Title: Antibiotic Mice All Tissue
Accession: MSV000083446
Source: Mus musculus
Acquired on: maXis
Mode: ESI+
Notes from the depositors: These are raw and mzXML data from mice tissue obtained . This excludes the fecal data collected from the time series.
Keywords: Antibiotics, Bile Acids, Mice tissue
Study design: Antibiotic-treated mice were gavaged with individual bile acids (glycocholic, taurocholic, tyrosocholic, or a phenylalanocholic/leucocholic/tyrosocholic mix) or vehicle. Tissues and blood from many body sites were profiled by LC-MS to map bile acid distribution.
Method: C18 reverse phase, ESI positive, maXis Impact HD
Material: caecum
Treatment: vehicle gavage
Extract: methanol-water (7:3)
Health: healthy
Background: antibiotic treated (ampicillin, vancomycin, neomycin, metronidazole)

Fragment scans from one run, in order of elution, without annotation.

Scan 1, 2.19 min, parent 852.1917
MZ	Relative intensity
96.0461	55
145.0522	55
185.1665	77
204.0882	122
209.0871	69
213.8920	51
229.0779	51
229.1577	85
231.1710	999
232.1688	143
233.1505	71
366.1115	53
366.1414	51
459.1376	53
555.5737	70
558.6155	55
622.0297	225
623.0275	70

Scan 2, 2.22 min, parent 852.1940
MZ	Relative intensity
86.0976	47
98.0653	55
167.0215	52
168.0606	83
203.1442	51
204.0862	212
231.1675	999
232.1706	62
246.1207	46
333.0145	46
393.0964	53
404.2170	51
621.9679	62
622.0317	338
623.0213	48
786.2217	56

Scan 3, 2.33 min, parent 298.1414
MZ	Relative intensity
84.0866	58
116.0742	106
119.0336	54
119.0481	68
120.0813	120
123.0246	69
129.1002	93
133.0515	50
135.0492	58
136.0613	999
137.0532	88
146.0266	50
152.0627	81
155.1191	54
168.0834	54
173.0819	59
175.1199	60
199.1044	52

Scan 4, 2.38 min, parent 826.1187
MZ	Relative intensity
188.0709	559
189.0735	101
205.0951	316
621.9508	48
622.0323	999
623.0173	84

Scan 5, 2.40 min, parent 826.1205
MZ	Relative intensity
188.0714	602
189.0728	75
205.0973	206
622.0287	999
623.0332	139

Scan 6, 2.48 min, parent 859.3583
MZ	Relative intensity
145.0486	101
163.0598	632
168.0621	252
173.1024	260
186.0702	129
204.0845	999
205.0833	133
274.1181	106
325.1072	225
366.1339	524
454.2299	129
528.1986	179
528.2394	142
532.2734	107
535.2455	119
704.3517	576
704.4141	336
705.3413	282

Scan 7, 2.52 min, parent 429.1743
MZ	Relative intensity
84.0868	81
94.0690	81
97.0278	86
98.0641	231
118.0389	150
120.0778	143
130.0445	73
136.0671	999
137.0641	152
140.0761	100
144.0685	432
148.0539	135
152.0683	107
166.0881	95
175.1217	89
218.0763	74
223.1133	75
282.0541	84

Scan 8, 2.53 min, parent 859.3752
MZ	Relative intensity
138.0590	141
145.0523	212
163.0635	580
168.0737	132
173.0744	210
173.0997	299
204.0924	999
274.1532	119
325.1211	229
366.1511	489
454.2297	151
528.2122	320
532.2827	196
535.2621	131
704.2751	256
704.3719	762
705.3728	170
852.3054	114

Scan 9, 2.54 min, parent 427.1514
MZ	Relative intensity
84.0845	41
97.0333	59
98.0631	122
102.0598	45
116.0722	40
120.0839	53
136.0650	999
137.0502	58
137.0691	45
144.0655	305
148.0437	47
162.0584	59
222.1329	45

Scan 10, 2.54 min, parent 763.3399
MZ	Relative intensity
138.0527	80
145.0542	110
163.0657	423
168.0701	101
173.0978	292
186.0818	111
204.0912	999
205.0931	128
295.1122	138
366.1035	125
366.1470	156
431.2332	90
501.2891	114
532.2789	94
704.2762	104
704.3786	240
705.2931	83
705.3643	232

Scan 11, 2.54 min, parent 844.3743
MZ	Relative intensity
145.0529	148
146.0583	109
163.0614	542
164.0711	105
173.0928	281
174.1019	139
186.0785	129
204.0903	999
206.0943	125
274.1437	102
325.1184	140
366.1074	125
366.1471	211
454.7159	105
528.1937	205
704.2744	145
704.3590	520
705.3582	275

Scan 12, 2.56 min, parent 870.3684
MZ	Relative intensity
126.0585	131
127.0443	150
145.0355	134
145.0548	252
163.0621	394
168.0491	140
168.0711	201
173.0814	324
204.0904	999
324.1117	187
324.1475	418
325.1232	174
347.1092	140
366.1168	326
366.1509	285
368.1054	199
368.1451	276
528.2220	164

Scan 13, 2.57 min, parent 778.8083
MZ	Relative intensity
144.0659	95
145.0496	219
163.0606	779
168.0638	159
173.0939	477
174.0952	100
204.0889	999
205.0862	112
274.1448	94
324.1409	100
325.1398	88
366.1334	159
368.1339	141
501.2752	106
532.2567	167
704.3425	270
704.4057	181
705.3145	145

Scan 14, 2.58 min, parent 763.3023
MZ	Relative intensity
126.0509	86
138.0613	80
145.0523	114
163.0653	282
173.0909	230
186.0757	169
204.0874	999
274.1343	135
324.1356	185
366.1359	130
368.1318	236
369.1440	96
501.2574	109
528.1959	101
704.3505	243
705.3557	197
760.4448	215
761.4297	199

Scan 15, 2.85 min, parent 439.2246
MZ	Relative intensity
110.0716	385
143.1180	550
162.1005	95
171.1132	245
199.1073	113
215.1383	999
216.1420	145
221.1023	142
227.1003	239
230.0425	244
239.1158	139
267.1086	243
334.1862	107
352.1933	97
354.1714	220
356.1460	228
396.1480	296
424.1470	202

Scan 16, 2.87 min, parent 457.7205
MZ	Relative intensity
141.0650	88
157.0985	53
169.0599	68
183.1461	41
185.0929	53
186.0879	140
226.0849	52
229.0944	44
229.1530	999
230.1555	122
243.1066	83
286.1132	69
295.1036	84
316.1841	53
437.1424	44

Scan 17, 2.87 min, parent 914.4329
MZ	Relative intensity
229.1540	129
444.2388	77
454.1727	57
471.1978	74
582.2267	130
599.2568	245
600.2532	86
635.2045	70
651.2397	94
652.2291	176
653.2297	65
668.2741	111
669.2574	278
670.2647	103
686.2891	472
687.2964	184
897.4092	58
914.4350	999

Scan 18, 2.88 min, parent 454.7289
MZ	Relative intensity
120.0793	210
127.0493	101
136.0756	490
141.0630	128
169.0566	88
173.0580	94
175.0657	96
175.1214	170
186.0885	110
223.1071	89
229.1548	999
235.1421	125
243.1102	113
269.0888	91
316.1856	102
340.1195	93
370.1349	91
437.1447	114

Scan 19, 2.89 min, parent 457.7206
MZ	Relative intensity
136.0751	49
141.0677	67
146.0608	48
157.0990	64
169.0626	65
174.0568	48
183.1476	49
186.0855	107
192.0676	80
210.1092	62
229.1533	999
230.1585	100
243.1106	138
286.1221	46
295.1000	72
296.0969	46
316.1822	75
373.1738	79

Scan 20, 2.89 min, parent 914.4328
MZ	Relative intensity
204.0870	160
229.1580	169
366.1462	101
444.2418	143
449.1389	110
471.1860	101
501.2135	113
528.2096	105
582.2289	152
599.2670	112
600.2385	151
668.2808	104
669.2579	416
670.2718	117
686.2855	548
687.2887	107
688.2990	113
914.4351	999

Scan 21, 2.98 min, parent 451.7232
MZ	Relative intensity
120.0799	753
121.0833	104
136.0734	113
153.0970	91
158.0910	140
171.1137	144
175.1165	117
177.1004	999
205.0964	415
226.1216	95
229.1080	110
251.1355	128
255.1399	353
256.1458	96
272.1692	107
274.1151	111
301.1835	104
343.2028	328

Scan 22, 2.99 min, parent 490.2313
MZ	Relative intensity
120.0811	999
121.0831	157
175.1201	149
177.1000	109
191.1183	173
203.1022	231
213.1184	111
215.0858	90
219.1138	145
231.1008	129
255.1424	254
272.1706	119
276.1344	492
343.2080	302
344.2123	127
407.1700	97
458.2371	138
459.2382	117

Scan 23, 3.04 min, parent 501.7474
MZ	Relative intensity
110.0762	148
136.0782	125
171.1120	135
175.0875	120
181.0617	120
199.0676	263
205.0963	165
213.1180	160
217.0802	995
218.0848	225
229.1202	157
244.0922	122
245.0764	999
246.0823	131
251.1040	123
273.1140	116
298.1368	126
315.1290	169

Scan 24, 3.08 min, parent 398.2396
MZ	Relative intensity
86.0966	839
110.0731	237
116.0726	233
120.0825	291
129.1052	179
141.1016	394
169.0952	244
175.1194	793
183.1481	173
199.1059	133
199.1785	999
211.1449	124
227.1013	262
227.1728	215
287.1327	118
342.1668	123
352.1872	191
384.1885	390

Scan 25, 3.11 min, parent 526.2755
MZ	Relative intensity
136.0734	126
156.0753	104
173.0945	183
173.1283	999
187.1111	255
201.1194	205
211.1468	105
213.1231	99
228.1387	103
229.1249	99
229.1483	102
251.1030	91
270.1435	156
279.1085	95
289.1476	103
300.1044	103
361.1191	101
393.1499	112

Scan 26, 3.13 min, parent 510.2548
MZ	Relative intensity
129.1060	171
131.0815	172
143.1183	223
147.1137	163
157.0621	450
175.0735	539
201.1229	176
203.0641	999
213.1222	194
216.1366	168
227.0982	154
242.0755	156
258.1403	242
260.0856	993
276.1570	162
327.1615	400
345.1667	309
447.2101	166

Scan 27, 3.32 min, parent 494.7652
MZ	Relative intensity
110.0709	238
136.0755	447
177.0544	253
179.0541	237
187.1174	215
189.0345	302
213.1209	477
215.1354	236
217.1195	951
247.0750	645
251.1410	228
253.1209	227
265.0861	397
275.0688	999
333.1420	230
351.1759	237
448.2330	258
466.2715	390

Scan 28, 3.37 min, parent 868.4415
MZ	Relative intensity
145.0517	93
169.0997	172
192.0654	111
207.0628	99
215.1388	299
268.1660	321
334.0876	95
352.0974	109
387.1450	118
454.2309	154
468.2424	125
482.3010	245
555.2491	138
626.3088	177
654.3132	999
655.3170	296
656.3274	107
868.4473	191

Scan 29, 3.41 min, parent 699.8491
MZ	Relative intensity
129.1033	114
130.1074	62
159.1152	53
187.1016	75
213.1242	132
215.1365	89
228.1330	95
229.1532	999
230.1521	88
268.0804	59
298.1602	73
311.1222	50
359.2275	51
362.1658	79
362.2065	115
363.1709	66
630.3227	55
699.8427	239

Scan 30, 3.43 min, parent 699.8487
MZ	Relative intensity
129.0999	116
162.0519	108
187.1009	59
188.1075	60
190.0419	69
208.0595	174
209.0825	58
213.1211	312
215.1310	61
229.1543	999
230.1577	153
316.0833	64
334.0922	141
352.0981	69
441.2182	59
458.2426	61
493.2925	80
699.8519	132

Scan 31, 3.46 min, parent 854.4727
MZ	Relative intensity
187.1081	135
228.1359	144
328.1529	96
425.1818	207
427.2249	118
470.2664	104
493.2831	122
510.2762	85
521.2322	85
538.2666	238
555.2836	504
556.2941	137
640.3736	186
651.3402	266
652.3520	111
668.3719	999
669.3689	246
854.4771	251

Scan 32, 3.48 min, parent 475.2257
MZ	Relative intensity
129.1030	53
136.0760	999
137.0775	120
156.0756	201
187.1043	52
201.1249	88
215.1394	91
217.1181	53
221.0912	83
235.1171	293
236.1230	54
253.1278	734
254.1293	94
265.1172	357
292.1275	120
293.1141	123
323.0922	101
391.1626	129

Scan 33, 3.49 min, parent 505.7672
MZ	Relative intensity
110.0737	148
120.0831	114
129.1025	278
146.0623	160
177.0532	134
200.1048	142
201.1183	183
215.1356	162
224.0978	95
229.1553	999
230.1527	193
235.0888	117
252.1109	220
263.0857	96
277.1195	142
279.1300	100
326.1449	124
367.1425	93

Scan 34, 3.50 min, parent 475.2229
MZ	Relative intensity
110.0712	166
120.0821	214
136.0759	999
156.0757	245
201.1153	103
230.1125	110
235.1185	346
253.1289	779
254.1314	210
264.1232	103
265.1169	396
292.1294	103
293.1140	118
313.1522	115
323.0891	403
324.0932	125
391.1689	232
439.1859	180

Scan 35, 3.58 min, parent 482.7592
MZ	Relative intensity
86.0981	343
116.0678	119
136.0744	128
147.1130	155
156.0785	132
173.1299	136
175.1190	256
177.0570	367
185.1670	465
187.1429	999
188.1466	143
209.0767	129
213.0851	117
215.1371	223
220.0959	234
228.1308	123
308.1964	234
322.2118	177

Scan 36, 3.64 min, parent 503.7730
MZ	Relative intensity
129.1003	108
136.0754	608
137.0755	108
141.1008	94
159.0922	123
162.0539	999
163.0584	98
169.0956	85
171.1143	142
190.0484	540
191.0540	87
208.0602	443
229.1522	154
242.1535	80
243.1338	109
245.1499	154
251.1422	91
273.1407	150

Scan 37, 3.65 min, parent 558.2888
MZ	Relative intensity
104.0548	67
109.0284	77
155.0788	91
162.0552	999
174.0565	67
190.0498	888
191.0536	98
201.1231	82
208.0607	860
209.0652	67
229.1545	77
244.0964	57
244.1250	61
311.1685	60
316.0789	90
334.0897	210
352.1008	133
413.7249	76

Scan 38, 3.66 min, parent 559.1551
MZ	Relative intensity
120.0793	67
147.0429	64
155.0817	58
157.1293	69
159.0826	52
160.0801	71
162.0544	999
163.0550	64
169.1332	78
174.0541	54
177.0558	106
185.1075	58
190.0480	323
205.0966	54
208.0598	100
215.1432	63
221.1307	58
255.1445	98

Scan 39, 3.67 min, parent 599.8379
MZ	Relative intensity
155.0822	375
169.0950	248
180.1025	363
198.0860	405
203.1375	253
213.1189	265
216.1246	270
240.1003	299
248.1557	288
249.1106	262
273.1568	472
371.2313	415
382.2137	466
438.2354	474
516.2527	979
546.2521	999
582.2863	646
583.2847	295

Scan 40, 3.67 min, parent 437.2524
MZ	Relative intensity
110.0713	227
120.0859	173
136.0775	144
147.0441	471
183.1518	148
201.1212	999
202.1220	168
204.1006	739
204.1311	177
205.1013	164
213.1262	150
221.1217	141
229.1156	289
258.1471	155
274.1924	242
275.1712	224
292.2037	677
293.2124	167

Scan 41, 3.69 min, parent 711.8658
MZ	Relative intensity
177.0889	40
185.1624	129
203.0967	42
208.0587	75
213.1248	49
213.1612	106
215.1389	45
229.1522	999
230.1555	128

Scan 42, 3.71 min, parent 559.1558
MZ	Relative intensity
136.0770	47
162.0546	999
163.0580	76
190.0501	302
191.0535	81
208.0599	159

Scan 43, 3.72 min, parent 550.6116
MZ	Relative intensity
100.0770	51
116.0721	225
120.0824	130
146.0806	482
147.0815	41
241.1530	56
259.1655	778
260.1688	119
263.1381	999
264.1416	166
287.1586	898
288.1627	153
434.2276	174
435.2316	90

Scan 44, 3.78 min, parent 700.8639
MZ	Relative intensity
183.1491	96
185.0914	41
211.1424	51
229.1540	999
230.1608	155
249.1598	76
277.1581	74
316.1831	130
318.0999	41
334.0789	46
352.1003	40

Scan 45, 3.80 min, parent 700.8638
MZ	Relative intensity
109.0328	40
116.0697	66
177.0548	54
183.1458	49
190.0465	42
208.0600	48
211.1447	79
213.1270	41
229.1537	999
230.1577	106
249.1593	62
250.1648	45
277.1545	111
316.1853	110
317.1902	44
376.1827	45

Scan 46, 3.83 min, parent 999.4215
MZ	Relative intensity
147.1111	223
234.1427	999
235.1496	170
387.1455	691
420.2235	562
421.2238	173
545.2321	321
548.2870	165
573.2314	601
574.2252	201
630.2537	764
793.3175	419
794.3181	337
817.3811	198
818.3943	217
850.3246	223
931.4363	205
999.4134	210

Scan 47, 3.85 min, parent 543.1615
MZ	Relative intensity
120.0827	60
136.0796	55
146.0599	999
147.0667	107
162.0533	148
173.1286	66
174.0569	182
175.0576	47
187.1443	149
190.0480	101
192.0650	161
200.0957	47
200.1368	61
201.1228	57
208.0597	47
215.1361	86
229.1590	46
246.0797	67

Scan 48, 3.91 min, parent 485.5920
MZ	Relative intensity
108.0445	59
122.0580	61
126.0567	70
138.0553	223
147.1150	80
166.0491	999
170.1186	60
177.0524	77
181.0533	66
181.0968	80
203.1200	264
207.0631	76
211.1376	68
229.1173	76
260.2011	63
295.1626	200
323.1585	79
444.2217	68

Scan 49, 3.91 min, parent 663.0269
MZ	Relative intensity
120.0675	70
129.1037	79
175.1200	71
187.1424	999
188.1473	207
201.1205	79
207.0634	89
215.1387	545
216.1455	79
218.1511	74
219.0843	74
229.1133	69
247.1349	83
316.1714	111
344.1836	170
346.2353	69
366.1666	98
645.3325	89

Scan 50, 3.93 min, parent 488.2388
MZ	Relative intensity
86.0969	147
108.0446	239
120.0781	150
122.0623	185
138.0572	427
145.0307	340
146.0616	120
147.0435	109
159.0903	172
166.0494	795
170.1177	120
177.0548	999
186.0969	105
197.1287	106
199.1130	115
203.1155	110
211.1384	141
295.1703	173

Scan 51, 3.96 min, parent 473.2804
MZ	Relative intensity
120.0813	999
143.1149	515
171.1153	616
175.1148	164
185.0941	231
185.1681	120
215.1114	137
217.1322	253
219.1495	123
229.1205	137
245.1828	140
285.1337	133
298.1749	219
314.6966	152
315.1978	121
331.2125	227
444.2966	121
471.2590	125

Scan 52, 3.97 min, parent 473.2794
MZ	Relative intensity
86.0986	149
120.0811	999
136.0770	153
143.1172	926
171.1136	561
175.1199	221
177.0541	175
183.1477	161
185.0902	330
201.1204	312
213.1235	187
215.1067	173
215.1366	161
229.0991	182
245.1214	219
291.1864	152
298.1834	174
331.2078	267

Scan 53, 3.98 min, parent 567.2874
MZ	Relative intensity
136.0764	999
137.0783	93
177.0554	53
213.1283	60
220.0974	64
221.0910	77
235.1187	208
265.1179	493
266.1234	78
293.1140	374
294.1169	60
306.1541	73
340.1948	69
350.1387	117
350.1894	49
437.2512	426
438.2563	107
550.3339	70

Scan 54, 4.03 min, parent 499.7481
MZ	Relative intensity
116.0736	131
120.0816	69
136.0750	159
137.0763	103
147.1126	195
177.0566	170
183.1154	142
189.0827	89
201.1227	999
202.1273	137
229.1165	127
230.1100	125
278.1555	129
284.1591	86
314.1510	86
380.1413	205
381.1456	113
493.2354	80

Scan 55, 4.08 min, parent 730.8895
MZ	Relative intensity
177.0525	50
187.1039	67
187.1400	94
191.0742	63
203.0976	69
203.1408	74
207.0605	75
208.0587	97
213.1220	83
228.1243	105
229.1532	999
230.1567	104
359.1707	70
468.2792	116
476.2646	57
553.2697	60
567.2726	63
571.2816	66

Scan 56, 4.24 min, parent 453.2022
MZ	Relative intensity
84.0848	78
119.0490	132
120.0801	91
126.0897	91
143.1205	84
144.1011	71
147.0455	999
148.0471	73
159.0892	85
193.0533	62
204.1015	488
219.0859	68
226.0268	75
227.1355	75
228.1027	69
277.1537	63
306.1656	62
307.1655	64

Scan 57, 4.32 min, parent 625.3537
MZ	Relative intensity
393.9693	43
413.9780	50
475.9946	44
477.9881	72
540.0083	150
541.0076	44
621.9382	40
622.0291	999
623.0308	380

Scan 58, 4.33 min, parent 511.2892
MZ	Relative intensity
116.0722	42
120.0813	135
126.0239	55
145.0282	53
147.1150	85
171.1495	252
175.1127	50
177.0546	999
178.0606	143
199.1393	172
229.1554	64
233.1687	130
293.2090	45
346.2072	52
359.1918	91
373.1616	114
416.2076	86
417.1692	55

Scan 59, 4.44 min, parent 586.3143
MZ	Relative intensity
120.0817	135
129.1016	95
145.0987	96
147.1137	225
173.0917	141
185.1639	999
186.1646	195
187.1091	113
207.0674	75
213.1607	440
214.1622	86
219.1130	78
229.1545	151
263.1396	227
267.1057	100
295.2239	76
320.1598	83
558.0251	80

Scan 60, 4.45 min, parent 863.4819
MZ	Relative intensity
177.0554	118
177.1331	83
187.1074	999
188.1127	94
192.0609	61
197.1249	71
203.1035	66
207.0641	251
339.1722	84
383.2322	340
384.2310	130
421.1691	70
464.2779	59
468.3123	132
539.2820	65
550.2990	66
599.2258	127
600.1943	67

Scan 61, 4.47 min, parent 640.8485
MZ	Relative intensity
86.0965	99
120.0801	67
136.0748	121
199.1441	83
199.1776	235
207.1109	146
227.1739	999
228.1729	148
235.1040	75
244.1620	181
312.2165	70
326.2430	523
327.2462	105
364.1473	135
376.2278	66
425.3042	169
475.2815	70
588.3743	67

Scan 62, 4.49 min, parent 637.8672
MZ	Relative intensity
86.0979	72
136.0761	50
171.1481	135
199.1435	111
199.1787	529
213.1554	65
227.1738	999
228.1764	161
244.1652	56
312.2283	59
326.2422	484
327.2473	92
344.1794	52
362.2068	80
397.3177	79
425.3090	200
475.2959	52

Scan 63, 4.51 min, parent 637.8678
MZ	Relative intensity
86.0976	87
171.1444	60
199.1480	128
199.1792	510
200.1813	86
213.1583	74
227.1749	999
228.1757	168
263.1362	64
312.2249	94
326.2426	456
327.2481	176
376.2252	82
397.3137	95
425.3098	191
489.3098	58
520.3096	61
588.3757	87

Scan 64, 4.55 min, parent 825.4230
MZ	Relative intensity
136.0809	56
159.0886	54
183.0802	45
201.0831	48
201.1235	47
203.1024	201
207.0639	72
229.1534	999
230.1577	94
244.1304	47
274.0998	142
316.1841	52
341.1334	43
370.1467	45
387.1503	67
392.2118	56
545.2335	58
573.2427	49

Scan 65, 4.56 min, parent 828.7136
MZ	Relative intensity
136.0752	41
203.1007	47
229.1534	999
230.1552	151
254.1102	76
272.1240	92
274.1010	93
387.1508	131
573.2278	42
630.2532	47

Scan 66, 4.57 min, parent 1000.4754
MZ	Relative intensity
207.0647	92
229.1527	999
230.1528	178
337.2474	89
392.2152	170
393.2349	84
417.1461	69
462.2631	662
463.2686	300
480.2365	75
480.2759	479
481.2783	113
482.2803	66
487.3535	72
498.2974	186
499.2859	171
516.2938	162
573.2335	67

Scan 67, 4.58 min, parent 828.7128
MZ	Relative intensity
136.0764	73
159.0915	61
201.0884	57
229.1541	999
230.1558	129
254.1136	58
272.1243	88
274.1006	91
387.1508	135
392.2168	45
573.2251	63

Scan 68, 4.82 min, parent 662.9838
MZ	Relative intensity
119.0827	280
120.0809	97
177.0508	200
181.0506	100
187.1085	108
195.0744	456
196.0798	96
199.1078	122
202.1207	140
230.1132	999
231.1144	83
284.1233	81
345.1443	81
372.1163	92
467.3074	87
483.3026	112
572.2234	90
573.2307	134

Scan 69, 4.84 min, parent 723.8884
MZ	Relative intensity
86.0947	88
120.0843	71
135.1210	53
173.0037	51
187.1098	78
191.1536	53
207.0604	80
213.1216	65
217.1172	999
218.1167	125
228.1331	83
257.1130	53
341.2137	138
402.2537	68
455.3144	58
462.2720	65
601.3774	82
630.2806	56

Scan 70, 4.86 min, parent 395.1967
MZ	Relative intensity
110.0689	49
117.0320	116
119.0372	43
120.0855	52
121.0617	49
123.1163	41
130.1033	47
131.0472	157
135.0786	91
145.0273	882
149.0548	96
166.0685	41
177.0528	999
178.0589	151
200.0880	50
219.1393	41
241.8855	52
338.1901	46

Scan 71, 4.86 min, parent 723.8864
MZ	Relative intensity
118.0836	63
127.0495	60
129.1015	71
143.1156	73
199.1069	80
207.0680	85
208.0729	75
217.1169	999
218.1198	127
261.1576	61
263.1380	70
265.1408	87
293.2086	90
341.2253	143
359.1917	80
403.1515	74
462.2682	63
601.3447	75

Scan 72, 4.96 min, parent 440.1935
MZ	Relative intensity
117.0337	51
145.0270	249
151.0734	42
165.0928	41
177.0538	999
178.0565	200
265.1526	62
291.1328	67
307.0932	54
325.1067	166
326.1090	69
351.0831	103

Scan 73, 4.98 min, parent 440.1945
MZ	Relative intensity
117.0329	54
120.0801	61
129.1043	55
130.0497	41
136.0772	50
145.0287	237
177.0531	999
178.0572	98
265.1534	100
308.0642	48
325.1054	103
351.0917	47
422.1566	48

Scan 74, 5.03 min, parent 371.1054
MZ	Relative intensity
107.0459	41
123.0805	50
128.0661	51
158.0635	45
167.0754	81
179.0318	44
182.0598	96
192.1354	46
194.0568	134
200.0665	67
228.0469	999
229.0524	206
254.0777	50
